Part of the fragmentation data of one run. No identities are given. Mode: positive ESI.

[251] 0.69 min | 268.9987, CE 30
139.833 185;
128.954 180;
104.993 999;
54.015 141;
51.936 136

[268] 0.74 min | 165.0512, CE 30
162.127 177;
160.045 170;
143.037 175;
142.035 999;
138.993 104;
137.029 140;
124.025 226;
123.056 148;
119.019 400;
105.035 129;
101.009 211;
77.093 97;
65.094 80;
62.983 212;
61.029 257

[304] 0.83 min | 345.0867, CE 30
345.087 999;
301.095 6

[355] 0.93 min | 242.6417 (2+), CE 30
369.249 75;
351.238 62;
306.217 79;
245.113 54;
242.642 254;
240.171 98;
185.128 132;
184.073 326;
183.042 119;
153.612 117;
142.032 93;
134.045 98;
125.000 516;
105.111 57;
104.107 999;
102.128 80;
98.985 89;
88.040 215;
86.097 425;
84.081 106;
70.066 176;
60.082 108

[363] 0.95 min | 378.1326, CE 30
376.035 72;
341.931 69;
306.871 105;
288.860 177;
285.997 47;
266.877 47;
260.027 384;
246.868 49;
246.107 40;
244.871 183;
228.098 43;
228.037 148;
222.889 83;
206.055 114;
198.974 423;
186.912 90;
180.904 39;
168.964 130;
167.980 199;
164.930 999;
142.948 117;
80.949 59

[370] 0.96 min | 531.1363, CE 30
479.878 113;
413.907 127;
377.930 221;
355.947 999;
320.801 209;
318.804 238;
302.829 149;
288.861 147;
262.843 167;
260.844 434;
256.821 232;
254.824 130;
244.870 349;
238.863 166;
198.862 188;
196.866 144;
180.904 863;
177.025 114;
164.930 759;
96.922 126;
82.946 173;
80.949 490

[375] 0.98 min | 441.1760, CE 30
306.872 24;
304.828 30;
288.861 29;
246.867 43;
244.954 333;
244.871 116;
220.910 195;
207.014 21;
196.865 22;
186.995 166;
186.912 37;
164.930 154;
162.951 81;
160.035 40;
138.906 21;
135.003 33;
112.896 20;
104.993 592;
98.919 46;
96.922 41;
82.946 44;
80.949 999

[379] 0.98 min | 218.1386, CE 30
176.041 31;
134.019 31;
104.993 74;
85.029 34;
80.949 999

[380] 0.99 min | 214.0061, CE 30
214.006 999;
195.996 46;
176.041 312;
173.030 22;
171.981 12;
169.986 147;
159.996 22;
158.030 50;
157.025 14;
154.059 41;
136.048 97;
135.003 37;
134.019 318;
104.993 165;
100.917 11;
98.919 211;
96.922 527;
90.977 83;
86.993 38;
82.946 33;
80.949 94;
62.983 31

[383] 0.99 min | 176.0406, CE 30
176.041 328;
159.998 65;
159.014 29;
158.030 156;
143.007 27;
136.048 212;
135.023 38;
135.003 30;
134.019 999;
104.993 28;
96.922 33;
86.994 231;
62.983 86

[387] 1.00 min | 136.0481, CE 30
136.048 378;
134.118 202;
134.019 58;
133.080 39;
133.068 22;
96.922 237;
95.033 20;
93.038 108;
92.078 21;
91.059 34;
91.054 22;
90.092 26;
90.055 22;
88.040 22;
80.949 999;
75.027 21;
74.025 47

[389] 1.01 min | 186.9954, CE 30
105.996 23;
104.993 999

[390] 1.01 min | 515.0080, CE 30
270.002 29;
268.998 397;
268.917 21;
187.999 51;
186.995 999;
105.996 22;
104.993 862

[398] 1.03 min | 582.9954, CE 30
350.918 71;
270.002 31;
268.998 495;
268.916 60;
258.044 21;
254.983 154;
244.954 49;
187.999 50;
186.995 999;
176.065 34;
176.041 95;
176.009 21;
172.980 100;
169.986 25;
112.896 22;
104.993 876;
90.977 32;
80.949 34

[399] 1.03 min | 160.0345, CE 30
160.035 738;
120.003 35;
116.071 27;
104.993 38;
102.092 22;
101.060 26;
80.949 999;
72.082 29

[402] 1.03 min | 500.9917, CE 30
270.001 23;
268.998 294;
268.916 30;
254.983 147;
187.999 43;
186.995 999;
176.065 24;
176.041 56;
172.980 152;
104.993 982;
90.977 66

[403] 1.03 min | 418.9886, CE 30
268.998 28;
254.982 26;
187.999 22;
186.995 472;
176.041 44;
172.980 104;
105.996 24;
104.993 999;
90.977 85

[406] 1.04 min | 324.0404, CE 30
268.915 30;
244.954 96;
244.870 163;
244.011 27;
204.922 69;
202.970 26;
202.886 20;
186.995 165;
186.912 321;
184.938 57;
176.041 20;
164.930 37;
162.951 96;
162.050 168;
161.038 64;
160.034 999;
120.966 150;
104.993 945;
80.949 953

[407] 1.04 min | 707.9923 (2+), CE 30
490.963 54;
433.005 101;
408.960 76;
351.002 48;
350.918 91;
310.041 72;
300.946 158;
296.010 51;
284.972 357;
270.002 71;
268.998 999;
262.925 41;
260.928 61;
246.951 87;
244.954 217;
218.943 126;
202.969 250;
186.995 794;
160.034 58;
136.940 213;
120.966 122;
104.993 501

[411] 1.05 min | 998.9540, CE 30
515.008 65;
448.978 67;
433.005 166;
424.933 89;
408.960 89;
366.974 47;
351.001 68;
350.918 61;
284.972 479;
270.002 62;
268.998 999;
262.925 137;
260.928 334;
246.951 68;
244.954 176;
202.969 276;
186.995 571;
136.940 58;
120.966 150;
104.993 295;
98.920 49;
96.922 137

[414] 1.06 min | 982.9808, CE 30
515.008 32;
492.960 29;
490.963 52;
433.005 142;
410.958 51;
408.960 137;
351.001 61;
350.918 72;
326.957 29;
284.972 152;
270.001 70;
268.998 999;
268.918 32;
260.929 31;
246.951 108;
244.954 329;
202.969 93;
186.995 502;
136.940 34;
120.966 54;
104.993 252;
80.949 36

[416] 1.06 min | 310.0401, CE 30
228.037 33;
186.995 156;
186.912 22;
168.964 68;
105.996 24;
104.993 999

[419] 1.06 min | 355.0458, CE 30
213.023 22;
202.970 24;
194.022 20;
192.999 28;
192.040 75;
192.015 139;
191.077 33;
191.040 420;
189.000 78;
187.999 170;
186.995 282;
186.912 53;
120.967 61;
106.997 95;
105.996 233;
104.993 999;
103.076 30

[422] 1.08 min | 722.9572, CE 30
433.003 55;
350.918 145;
311.043 46;
310.040 227;
284.972 148;
270.002 77;
268.998 999;
268.916 72;
254.982 82;
246.951 96;
244.954 219;
228.983 86;
228.037 113;
226.988 49;
202.969 184;
186.995 973;
168.964 51;
136.940 103;
120.966 148;
112.896 53;
104.993 823;
80.948 75

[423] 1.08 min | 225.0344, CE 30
225.034 30;
168.964 52;
164.930 42;
104.993 999;
62.983 87

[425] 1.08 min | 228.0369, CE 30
168.964 69;
105.996 26;
104.993 999;
62.983 43

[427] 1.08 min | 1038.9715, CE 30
515.006 90;
464.952 55;
448.979 142;
433.004 208;
408.960 45;
366.974 79;
366.892 50;
351.001 47;
350.917 65;
300.946 228;
286.972 65;
285.976 57;
284.972 774;
270.001 57;
268.998 999;
244.954 133;
218.943 136;
202.969 402;
186.995 577;
136.940 238;
120.967 191;
104.993 310

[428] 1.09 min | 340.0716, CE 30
260.845 63;
220.896 74;
202.886 121;
186.995 167;
186.912 79;
178.025 32;
177.069 47;
177.025 198;
176.066 999;
176.042 491;
176.029 64;
176.008 147;
172.980 59;
164.930 35;
158.030 33;
134.019 136;
120.966 62;
105.996 37;
104.993 605;
96.922 509;
92.076 36;
90.977 87

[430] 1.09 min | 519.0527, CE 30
284.972 41;
271.003 83;
270.958 23;
270.002 189;
268.998 239;
268.917 24;
202.969 169;
192.040 43;
192.015 26;
191.040 125;
189.000 139;
188.954 26;
187.999 303;
186.995 867;
128.954 37;
120.966 162;
106.997 70;
106.951 23;
105.996 166;
104.993 999

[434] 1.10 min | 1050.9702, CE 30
515.005 83;
514.927 44;
448.977 50;
433.005 163;
408.960 84;
351.001 53;
350.917 83;
310.040 52;
284.972 301;
270.002 79;
268.998 999;
260.928 49;
254.983 66;
246.950 47;
244.953 125;
218.943 49;
202.969 149;
186.995 571;
136.940 99;
120.967 74;
104.993 305;
92.079 45

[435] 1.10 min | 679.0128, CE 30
351.002 20;
350.918 85;
284.971 28;
270.002 80;
268.998 999;
268.916 108;
202.969 30;
187.999 39;
186.995 881;
120.966 21;
104.993 479

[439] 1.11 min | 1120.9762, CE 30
515.005 161;
464.951 75;
448.977 126;
433.004 242;
390.993 75;
366.892 106;
351.002 81;
350.919 133;
300.946 222;
286.972 76;
285.975 84;
284.972 861;
268.998 999;
244.953 75;
218.944 131;
202.969 317;
186.995 569;
136.940 242;
120.967 166;
104.993 233;
92.080 86;
92.074 95

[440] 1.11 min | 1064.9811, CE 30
515.008 94;
514.924 63;
490.965 54;
433.003 176;
408.958 137;
351.002 95;
350.918 185;
284.972 324;
270.001 103;
268.998 999;
268.969 52;
268.915 56;
260.927 49;
246.951 87;
244.954 257;
202.969 162;
186.995 485;
136.940 82;
120.967 102;
104.993 260;
96.922 51;
92.078 110

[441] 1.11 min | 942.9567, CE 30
448.981 116;
448.896 44;
433.004 114;
432.921 45;
366.974 79;
366.893 108;
350.919 114;
286.970 122;
285.975 73;
284.972 999;
284.889 83;
270.002 53;
268.998 839;
268.918 77;
226.988 63;
218.943 47;
204.968 46;
202.969 534;
186.995 556;
136.940 69;
120.967 275;
104.993 230

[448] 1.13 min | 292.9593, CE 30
214.006 24;
128.954 999;
104.993 37

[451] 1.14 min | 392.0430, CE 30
310.041 102;
288.860 34;
268.998 64;
268.915 164;
250.967 64;
228.037 395;
226.988 52;
226.904 124;
204.922 87;
187.999 33;
186.995 653;
186.912 331;
168.964 377;
149.023 26;
146.925 49;
144.985 126;
144.927 474;
128.954 180;
105.996 30;
104.993 999;
64.978 40;
62.983 242

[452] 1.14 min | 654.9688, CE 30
432.919 78;
350.918 742;
326.873 92;
310.041 72;
292.960 75;
284.973 72;
268.998 490;
268.915 999;
246.951 83;
244.954 316;
244.870 84;
228.038 87;
202.969 87;
186.996 627;
186.913 190;
176.066 113;
160.901 75;
144.927 264;
128.954 203;
120.966 79;
104.993 580;
80.949 117

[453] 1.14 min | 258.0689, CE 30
220.896 50;
219.082 53;
202.886 77;
186.995 38;
186.912 41;
177.060 31;
177.025 31;
176.066 386;
176.041 40;
172.980 29;
120.966 29;
116.986 34;
105.996 75;
104.993 999;
104.108 26;
98.976 53;
96.922 694;
94.930 136;
92.077 22;
90.977 216;
78.956 37;
62.983 28

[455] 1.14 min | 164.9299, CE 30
164.930 999;
130.133 5;
126.089 9;
123.055 7;
120.966 11;
120.081 12;
104.993 54;
80.948 10;
62.983 224;
61.029 6

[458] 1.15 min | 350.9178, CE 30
268.997 20;
268.915 84;
204.923 69;
186.995 454;
186.912 314;
128.954 35;
105.996 30;
104.993 999

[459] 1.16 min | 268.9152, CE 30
186.995 68;
186.912 62;
105.996 21;
104.993 999

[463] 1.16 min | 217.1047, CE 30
217.105 999;
194.993 50;
177.060 113;
176.984 76;
176.066 575;
175.985 34;
175.034 22;
159.050 147;
158.973 31;
153.967 32;
136.940 174;
135.957 24;
126.037 42;
116.986 46;
114.983 34;
104.993 61;
98.976 108;
96.922 23;
86.994 31;
85.029 57;
78.956 58;
62.983 123

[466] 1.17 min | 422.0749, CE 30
402.258 58;
378.719 54;
288.860 80;
242.880 65;
231.799 56;
186.995 351;
186.912 121;
180.904 76;
176.066 999;
172.979 81;
171.138 163;
164.930 92;
144.927 119;
128.954 123;
120.967 85;
104.993 889;
96.922 197;
90.977 91;
62.983 87

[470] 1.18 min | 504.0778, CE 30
445.471 89;
387.863 100;
354.905 93;
284.891 97;
268.997 210;
188.000 97;
186.996 617;
176.066 902;
172.980 102;
144.927 174;
134.060 79;
128.953 239;
120.966 143;
104.993 999;
96.922 188;
94.047 80;
92.077 149;
89.060 125;
85.111 96;
76.004 82

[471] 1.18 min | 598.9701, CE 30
570.924 49;
350.918 121;
308.909 55;
270.001 83;
268.998 711;
268.915 378;
226.905 74;
202.969 91;
202.105 46;
188.000 96;
186.995 999;
186.912 139;
144.927 57;
139.007 42;
137.877 41;
128.954 321;
120.966 80;
104.993 804;
89.060 47;
63.004 39;
62.982 64

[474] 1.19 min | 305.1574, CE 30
305.157 999;
288.860 202;
244.873 36;
223.947 27;
220.896 34;
204.922 55;
186.912 266;
180.904 27;
179.049 51;
164.930 249;
153.019 29;
142.948 48;
140.105 29;
130.050 32;
104.993 150;
76.022 44;
62.983 34

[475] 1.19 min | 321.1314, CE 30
321.131 999;
319.136 381;
304.834 326;
280.910 172;
272.736 96;
220.895 94;
204.922 103;
202.887 175;
186.912 210;
180.905 222;
164.930 569;
160.034 147;
132.988 84;
128.954 262;
112.051 94;
104.993 800

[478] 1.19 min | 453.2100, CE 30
453.209 999;
451.217 128;
268.914 134;
242.879 148;
210.050 634;
207.973 173;
186.911 314;
164.930 262;
144.928 125;
134.945 118;
120.081 130;
104.993 158

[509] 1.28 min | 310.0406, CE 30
228.037 329;
226.904 305;
191.040 116;
186.996 172;
186.911 490;
179.048 139;
168.964 623;
164.930 285;
162.022 238;
144.927 804;
128.953 169;
104.993 999;
76.022 210;
64.073 104;
62.983 295;
59.050 103

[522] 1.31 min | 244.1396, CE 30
206.056 137;
204.922 205;
186.912 574;
179.076 227;
178.056 131;
177.981 121;
164.930 999;
163.064 100;
162.043 104;
161.066 519;
160.046 592;
146.982 199;
142.035 413;
137.030 123;
120.020 135;
119.019 650;
116.986 271;
114.092 135;
104.993 455;
101.009 290;
98.976 303;
78.956 225

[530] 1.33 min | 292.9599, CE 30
252.111 108;
128.954 999;
92.077 102;
90.076 84;
58.038 81

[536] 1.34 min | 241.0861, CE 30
226.180 69;
220.898 59;
202.886 117;
180.903 53;
178.056 119;
177.981 84;
177.043 77;
176.983 221;
175.985 204;
161.066 68;
160.046 458;
158.972 151;
158.012 233;
142.035 168;
140.002 123;
134.997 211;
119.019 87;
116.986 456;
114.982 70;
103.076 52;
98.976 999;
78.956 114

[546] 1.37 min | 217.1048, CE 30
217.105 539;
215.175 229;
194.994 471;
176.983 886;
176.022 93;
175.999 93;
175.985 181;
163.191 95;
158.972 442;
155.118 108;
153.967 448;
152.983 114;
135.956 319;
134.996 310;
134.973 217;
116.986 581;
116.973 121;
114.983 247;
114.092 162;
98.984 126;
98.976 999;
92.079 179

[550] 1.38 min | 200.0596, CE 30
178.056 114;
177.980 261;
176.983 999;
175.985 721;
160.045 336;
159.970 95;
158.972 439;
157.975 197;
153.967 339;
142.035 169;
135.956 262;
134.997 143;
133.991 90;
132.993 154;
131.996 197;
119.019 82;
118.968 157;
116.986 400;
116.972 381;
114.983 489;
98.976 742;
74.097 81

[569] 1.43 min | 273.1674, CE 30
273.167 999;
181.986 141;
174.812 117;
130.008 106;
128.954 276

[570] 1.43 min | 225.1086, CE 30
186.912 194;
179.077 193;
168.963 126;
164.930 119;
162.067 72;
162.042 64;
161.066 332;
161.046 58;
160.045 476;
144.032 170;
143.035 164;
142.035 999;
137.030 155;
124.024 174;
121.017 101;
120.020 90;
119.019 697;
116.986 50;
102.128 89;
101.009 210;
98.976 193;
62.983 125

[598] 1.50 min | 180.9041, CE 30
180.904 71;
178.056 106;
160.046 441;
142.948 47;
142.123 44;
142.035 305;
140.105 212;
139.988 53;
134.997 180;
125.000 29;
124.938 29;
124.024 41;
119.019 68;
118.967 38;
117.970 40;
116.986 512;
116.973 106;
101.009 41;
100.025 28;
98.976 999;
97.050 34;
86.097 92

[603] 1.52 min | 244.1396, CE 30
186.912 151;
179.076 386;
178.056 206;
164.930 134;
163.063 140;
162.067 155;
162.044 209;
161.066 898;
161.047 169;
160.045 986;
158.013 88;
144.032 100;
142.035 931;
137.030 174;
124.024 147;
121.017 147;
120.019 108;
119.019 999;
116.987 256;
104.993 118;
101.009 397;
98.976 579

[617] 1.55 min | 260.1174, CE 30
244.896 59;
202.885 48;
194.993 114;
178.056 135;
177.044 108;
176.983 290;
176.023 132;
175.986 96;
164.930 848;
160.046 491;
159.033 50;
158.973 222;
158.012 227;
153.967 59;
142.948 172;
142.035 115;
140.002 98;
135.957 67;
134.997 120;
116.986 352;
114.983 81;
98.976 999

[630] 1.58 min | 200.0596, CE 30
178.056 108;
177.980 312;
176.983 999;
175.985 587;
160.046 386;
159.969 84;
158.972 382;
158.012 68;
157.975 174;
153.967 286;
142.035 137;
135.957 269;
134.997 131;
133.991 77;
132.993 186;
131.995 164;
119.019 136;
118.967 168;
116.986 415;
116.972 370;
114.983 446;
98.976 774

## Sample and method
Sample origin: Homo sapiens
MS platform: Thermo Q Exactive Orbitrap
Sample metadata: strain: THP1; material: cultured cells; genotype: IFITM3 overexpression; chromatography: Reversed phase; ACQUITY UPLC HSS T3 (150 x 2.1mm,1.8um); group: THP1 Oe-IFITM3
Project: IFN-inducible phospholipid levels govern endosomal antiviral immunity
